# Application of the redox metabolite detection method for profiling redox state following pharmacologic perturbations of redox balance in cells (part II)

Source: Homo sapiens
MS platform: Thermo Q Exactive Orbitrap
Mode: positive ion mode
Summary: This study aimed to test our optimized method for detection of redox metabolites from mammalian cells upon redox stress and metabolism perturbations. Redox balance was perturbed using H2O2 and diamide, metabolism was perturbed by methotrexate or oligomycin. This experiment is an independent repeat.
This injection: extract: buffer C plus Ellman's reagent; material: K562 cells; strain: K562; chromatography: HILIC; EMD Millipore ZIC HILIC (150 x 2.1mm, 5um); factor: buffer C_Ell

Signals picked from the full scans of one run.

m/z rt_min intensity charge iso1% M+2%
172.133 6.23 5.2e4 - - -
282.119 6.27 1.0e6 1 15 -
138.055 6.27 7.4e5 - - -
601.333 6.27 4.7e5 1 38 -
709.195 6.27 4.6e5 1 40 -
178.086 6.27 3.9e5 - - -
182.190 6.27 1.4e5 - - -
270.217 6.27 1.3e5 - - -
145.170 6.27 1.3e5 - - -
374.062 6.27 1.1e5 - - -
385.255 6.27 1.1e5 - - -
203.139 6.27 1.1e5 - - -
415.009 6.27 1.0e5 - - -
236.998 6.27 9.9e4 - - -
229.154 6.27 9.8e4 - - -
185.064 6.27 9.7e4 - - -
251.185 6.27 9.7e4 - - -
383.398 6.27 9.2e4 - - -
560.469 6.27 8.8e4 - - -
212.091 6.27 8.3e4 - - -
169.133 6.27 7.3e4 - - -
569.985 6.27 7.0e4 - - -
242.157 6.27 6.8e4 - - -
198.087 6.30 2.2e5 - - -
677.241 6.30 1.1e5 - - -
159.065 6.30 1.1e5 - - -
237.107 6.30 8.7e4 - - -
214.634 6.30 8.4e4 - - -
214.082 6.30 5.7e4 - - -
257.053 6.34 3.2e5 - - -
174.013 6.34 2.6e5 - - -
264.154 6.34 2.2e5 - - -
186.087 6.34 1.3e5 - - -
199.063 6.34 1.2e5 - - -
165.051 6.34 9.3e4 - - -
140.002 6.34 7.7e4 - - -
226.025 6.34 6.4e4 - - -
526.431 6.34 5.3e4 - - -
423.186 6.37 3.7e5 - - -
184.060 6.37 3.0e5 - - -
202.071 6.37 2.5e5 - - -
227.102 6.37 1.7e5 - - -
303.056 6.37 1.3e5 - - -
193.143 6.37 5.7e4 - - -
262.128 6.41 6.9e5 - - -
253.129 6.41 5.1e5 - - -
130.044 6.41 5.1e5 - - -
130.055 6.41 4.9e5 - - -
413.141 6.41 4.1e5 - - -
245.149 6.41 3.6e5 - - -
230.113 6.41 3.2e5 - - -
375.030 6.41 3.0e5 - - -
392.057 6.41 3.0e5 - - -
346.110 6.41 2.7e5 - - -
261.120 6.41 2.5e5 - - -
170.117 6.41 2.5e5 - - -
201.087 6.41 1.5e5 - - -
181.053 6.41 1.4e5 - - -
440.267 6.41 1.0e5 - - -
329.181 6.41 7.8e4 - - -
200.184 6.41 5.1e4 - - -
348.994 6.45 1.1e6 - - -
600.074 6.45 7.2e5 - - -
371.192 6.45 6.9e5 1 20 -
171.076 6.45 5.4e5 - - -
168.011 6.45 4.8e5 - - -
204.043 6.45 3.9e5 - - -
102.055 6.45 3.8e5 - - -
203.102 6.45 3.1e5 - - -
120.065 6.45 3.1e5 - - -
146.081 6.45 3.1e5 - - -
196.097 6.45 2.8e5 - - -
131.047 6.45 2.7e5 - - -
144.065 6.45 2.7e5 - - -
268.090 6.45 2.5e5 - - -
237.086 6.45 1.9e5 - - -
284.160 6.45 1.8e5 - - -
285.082 6.45 1.7e5 - - -
327.165 6.45 1.6e5 - - -
559.998 6.45 1.5e5 - - -
341.181 6.45 1.5e5 - - -
174.076 6.45 1.4e5 - - -
235.080 6.45 1.1e5 - - -
90.055 6.45 1.1e5 - - -
128.070 6.45 9.4e4 - - -
244.092 6.45 9.3e4 - - -
191.066 6.45 7.9e4 - - -
129.066 6.45 7.7e4 - - -
759.570 6.45 7.5e4 - - -
244.117 6.45 6.0e4 - - -
190.107 6.48 8.2e5 1 11 -
776.965 6.48 6.2e5 1 34 23
159.076 6.48 4.5e5 - - -
172.060 6.48 3.4e5 - - -
176.037 6.48 3.2e5 - - -
367.197 6.48 2.3e5 - - -
806.939 6.48 2.0e5 - - -
391.026 6.48 1.6e5 - - -
175.107 6.48 1.4e5 - - -
347.036 6.48 1.4e5 - - -
